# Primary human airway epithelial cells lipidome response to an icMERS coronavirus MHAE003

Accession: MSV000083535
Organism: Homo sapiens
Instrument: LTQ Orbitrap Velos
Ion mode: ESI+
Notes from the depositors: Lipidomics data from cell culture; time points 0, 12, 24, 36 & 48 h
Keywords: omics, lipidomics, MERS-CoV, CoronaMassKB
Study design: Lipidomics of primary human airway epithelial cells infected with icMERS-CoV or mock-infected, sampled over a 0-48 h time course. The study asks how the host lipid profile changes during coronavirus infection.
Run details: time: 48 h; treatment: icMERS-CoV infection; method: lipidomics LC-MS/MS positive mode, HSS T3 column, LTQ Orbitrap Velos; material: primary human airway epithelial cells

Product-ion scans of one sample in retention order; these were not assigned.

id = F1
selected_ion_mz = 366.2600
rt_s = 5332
Ion m/z,rel_int
177.861,3
180.868,4
182.207,3
238.127,2
270.252,3
278.141,3
283.178,2
290.747,5
296.006,6
307.373,9
309.304,15
313.349,3
320.685,5
338.222,3
339.094,3
348.431,100
END

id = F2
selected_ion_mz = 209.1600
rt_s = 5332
Ion m/z,rel_int
113.136,2
114.004,2
121.079,1
138.027,3
149.108,67
149.857,1
163.187,7
164.125,2
173.179,3
191.147,100
192.145,12
193.018,2
END

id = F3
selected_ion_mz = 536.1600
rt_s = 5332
Ion m/z,rel_int
149.045,41
167.055,15
221.084,9
223.063,10
239.095,6
281.051,53
299.062,100
302.909,5
320.919,12
322.915,6
341.018,6
344.977,14
358.844,7
359.029,18
415.036,56
417.857,34
433.851,4
434.860,8
451.863,10
476.758,7
476.870,80
503.107,11
END

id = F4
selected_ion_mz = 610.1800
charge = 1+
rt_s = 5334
Ion m/z,rel_int
149.045,15
167.055,7
221.084,22
239.095,14
281.051,12
285.010,28
296.331,20
297.335,19
299.062,20
344.978,5
352.394,15
353.397,22
355.070,100
400.985,7
415.037,10
418.995,9
591.663,30
592.668,6
END

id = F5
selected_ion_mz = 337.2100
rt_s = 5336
Ion m/z,rel_int
100.139,20
179.086,100
236.119,48
237.229,35
238.245,87
239.154,37
241.221,18
248.879,20
252.190,39
263.322,39
268.308,19
278.289,51
279.319,94
281.331,33
295.319,80
END

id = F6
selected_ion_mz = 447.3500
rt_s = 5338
Ion m/z,rel_int
85.120,14
141.137,61
141.989,3
149.116,8
235.237,13
253.163,2
275.265,2
279.233,2
289.182,100
290.144,5
307.290,33
327.316,2
359.343,2
362.326,5
363.247,2
387.324,10
389.298,10
411.407,3
428.870,3
431.272,50
432.423,2
438.766,3
END

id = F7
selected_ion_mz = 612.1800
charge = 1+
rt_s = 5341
Ion m/z,rel_int
149.045,24
167.056,9
221.084,32
222.084,7
223.080,14
239.095,19
240.096,7
241.092,10
281.052,9
283.049,6
285.010,26
286.009,10
287.007,22
299.062,18
300.062,9
301.059,15
355.070,65
356.070,46
357.067,100
402.982,10
417.033,14
420.992,11
END

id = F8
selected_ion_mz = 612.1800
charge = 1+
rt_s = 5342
Ion m/z,rel_int
221.219,3
222.782,3
281.307,4
283.282,6
311.372,3
355.181,54
356.207,32
357.244,100
358.103,6
371.338,4
373.276,6
417.324,3
527.351,7
551.832,4
552.609,3
554.659,7
576.566,3
579.413,9
593.132,3
593.979,7
594.680,15
595.494,14
END

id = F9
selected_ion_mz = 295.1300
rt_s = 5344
Ion m/z,rel_int
142.012,19
149.130,24
182.174,100
186.210,12
193.184,19
207.211,21
208.076,14
234.758,22
250.304,15
263.268,14
267.788,16
279.341,14
END

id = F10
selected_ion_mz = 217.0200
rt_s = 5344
Ion m/z,rel_int
98.975,1
111.044,1
112.075,1
114.091,1
125.059,1
143.070,1
155.070,5
156.103,1
157.096,1
157.935,3
158.012,2
158.947,5
161.060,1
171.115,1
173.081,4
174.971,1
175.985,1
189.092,1
193.995,1
198.186,1
199.096,1
217.018,100
END

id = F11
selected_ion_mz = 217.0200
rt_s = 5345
Ion m/z,rel_int
89.105,7
114.131,5
115.133,9
123.137,5
145.119,11
147.135,5
149.087,6
155.177,29
156.172,18
157.110,100
158.150,28
161.189,8
169.165,6
171.013,6
172.931,27
174.204,11
176.223,40
183.838,8
187.136,8
189.825,5
199.235,55
200.236,15
END

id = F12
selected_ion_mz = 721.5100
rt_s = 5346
Ion m/z,rel_int
184.076,61
477.481,17
551.674,16
574.733,16
576.956,19
580.899,23
595.604,56
597.673,38
623.843,22
636.329,50
637.271,38
661.115,31
661.833,49
663.653,29
677.506,32
678.494,20
679.584,15
685.823,30
703.014,66
703.861,100
704.815,71
712.395,16
END

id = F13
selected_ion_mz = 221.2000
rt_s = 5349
Ion m/z,rel_int
84.119,94
110.081,37
125.097,62
147.051,18
160.179,26
165.171,100
166.089,59
180.201,21
185.131,15
186.928,19
205.165,25
206.171,16
END

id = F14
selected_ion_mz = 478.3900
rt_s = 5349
Ion m/z,rel_int
95.085,2
102.128,3
109.101,1
111.117,2
123.116,2
167.994,3
258.228,1
263.900,2
281.911,2
304.904,12
322.915,34
339.226,1
357.802,1
359.841,3
360.839,30
394.839,2
418.856,17
419.853,100
436.856,2
437.861,3
END

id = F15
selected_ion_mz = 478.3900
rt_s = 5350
Ion m/z,rel_int
357.283,16
359.816,13
360.794,29
376.299,11
393.117,52
394.165,14
404.242,16
406.447,9
415.468,14
416.806,11
417.418,10
419.683,51
421.497,26
422.303,12
432.491,17
435.482,10
436.241,9
442.416,36
443.486,21
459.880,55
461.442,100
462.376,13
END

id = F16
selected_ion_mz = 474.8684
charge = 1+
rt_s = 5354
Ion m/z,rel_int
315.325,5
360.364,5
368.838,4
374.455,6
387.422,11
389.267,10
390.231,13
393.355,8
399.481,4
413.673,8
415.458,17
417.232,15
418.463,22
419.455,30
430.454,4
431.475,7
432.501,4
437.125,5
456.467,27
457.472,100
458.374,18
466.231,5
END

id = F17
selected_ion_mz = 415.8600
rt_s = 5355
Ion m/z,rel_int
227.252,18
270.284,12
302.323,11
303.354,18
327.216,23
330.332,20
331.130,36
338.306,17
344.374,12
353.387,20
355.348,18
356.328,15
357.334,67
358.284,24
359.383,15
371.389,17
373.356,12
381.334,16
383.186,11
397.406,100
398.334,73
399.443,64
END

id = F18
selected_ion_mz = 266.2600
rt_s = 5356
Ion m/z,rel_int
108.008,1
112.147,1
123.163,2
124.150,2
128.150,1
136.066,2
140.139,22
152.148,18
166.189,79
167.201,96
168.018,2
181.194,14
206.204,6
208.069,25
209.211,100
210.023,8
220.122,2
223.281,3
224.211,10
225.213,4
231.104,1
248.314,38
END

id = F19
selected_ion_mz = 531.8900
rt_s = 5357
Ion m/z,rel_int
97.101,8
105.001,100
111.117,5
147.992,4
156.139,11
253.222,4
261.194,3
300.912,3
303.718,4
345.211,9
385.179,8
388.971,5
403.497,4
472.879,21
489.875,4
490.887,10
521.805,4
END

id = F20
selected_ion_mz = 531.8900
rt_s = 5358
Ion m/z,rel_int
291.338,22
345.334,49
346.226,17
376.435,8
413.827,14
416.085,8
432.076,18
445.245,9
447.332,34
457.651,9
471.739,79
472.485,24
473.316,33
474.562,11
487.541,9
488.293,8
491.173,17
495.826,14
501.899,12
513.666,100
514.629,68
523.638,9
END

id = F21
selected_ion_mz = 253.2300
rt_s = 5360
Ion m/z,rel_int
114.076,3
136.036,1
138.179,53
140.164,17
155.064,4
156.198,6
169.213,2
169.966,1
179.217,4
182.001,4
196.218,100
197.191,9
207.156,2
233.982,2
236.291,69
237.219,2
END

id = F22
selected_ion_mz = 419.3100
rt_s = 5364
Ion m/z,rel_int
106.915,1
113.152,1
140.103,2
149.023,31
216.829,1
263.905,2
335.831,4
359.837,4
360.839,100
377.840,2
378.850,2
397.241,1
END

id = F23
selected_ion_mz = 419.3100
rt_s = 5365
Ion m/z,rel_int
85.120,7
127.096,47
149.065,10
218.126,2
261.134,2
273.857,4
275.280,100
289.261,2
293.246,24
302.231,3
319.767,2
333.761,4
335.033,5
344.665,3
357.999,2
359.288,8
361.264,6
362.257,2
363.432,2
375.441,2
377.674,3
402.413,9
END

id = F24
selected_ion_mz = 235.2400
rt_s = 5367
Ion m/z,rel_int
114.999,2
118.139,100
123.131,2
132.168,11
136.140,4
138.158,17
153.178,7
163.155,2
175.149,5
176.085,4
180.149,1
193.108,15
218.231,5
218.844,2
END

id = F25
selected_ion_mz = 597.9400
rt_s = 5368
Ion m/z,rel_int
365.445,11
428.156,9
482.458,15
489.575,11
513.046,51
519.552,11
524.645,17
537.842,100
538.798,31
539.637,32
540.483,12
541.352,15
553.780,35
555.658,21
557.628,13
561.569,14
562.601,14
563.573,12
571.401,14
579.589,50
580.655,91
581.686,70
END

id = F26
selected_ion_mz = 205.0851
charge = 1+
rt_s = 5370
Ion m/z,rel_int
83.093,9
96.965,4
97.896,4
107.008,3
139.943,2
140.968,3
148.996,100
161.149,4
164.078,17
169.866,3
185.150,7
END

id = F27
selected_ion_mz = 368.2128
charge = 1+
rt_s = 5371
Ion m/z,rel_int
127.087,1
132.145,100
169.200,1
187.135,2
247.737,1
283.135,3
284.064,2
308.262,3
310.116,3
312.386,2
326.151,2
332.345,3
349.345,2
350.367,14
365.385,1
END

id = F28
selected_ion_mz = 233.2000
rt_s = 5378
Ion m/z,rel_int
121.102,6
136.149,5
150.170,2
156.011,2
163.194,14
171.141,4
173.146,100
175.157,15
177.204,16
177.878,5
183.824,1
191.967,7
205.234,11
216.267,52
218.126,41
END

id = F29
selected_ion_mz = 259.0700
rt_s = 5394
Ion m/z,rel_int
98.069,14
119.006,4
121.135,4
139.063,8
139.938,2
147.093,11
159.160,8
163.126,9
174.093,9
175.155,16
181.203,6
185.224,100
216.245,18
245.045,6
END

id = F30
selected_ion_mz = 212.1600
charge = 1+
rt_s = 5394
Ion m/z,rel_int
68.085,2
97.072,12
100.101,100
110.919,47
113.150,42
114.115,41
115.104,2
122.085,8
125.096,9
126.110,89
127.158,20
138.179,18
142.104,10
156.197,17
167.108,9
169.089,21
179.187,8
187.800,7
END

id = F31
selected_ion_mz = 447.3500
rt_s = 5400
Ion m/z,rel_int
141.112,67
149.021,10
167.127,2
235.209,5
235.939,2
237.233,2
287.785,3
289.177,100
307.359,30
333.264,2
348.255,4
361.914,6
363.274,7
375.362,2
387.280,6
389.356,7
404.337,2
405.269,4
411.420,4
429.401,29
430.367,12
431.218,69
END

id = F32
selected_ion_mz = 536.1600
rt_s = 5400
Ion m/z,rel_int
149.045,38
167.055,15
221.084,8
223.063,9
239.095,6
281.051,52
299.062,100
302.908,6
320.920,14
322.915,6
341.017,7
344.976,11
358.844,7
359.028,16
415.036,57
417.857,36
433.851,5
434.860,7
451.862,13
476.758,9
476.870,89
503.107,12
END
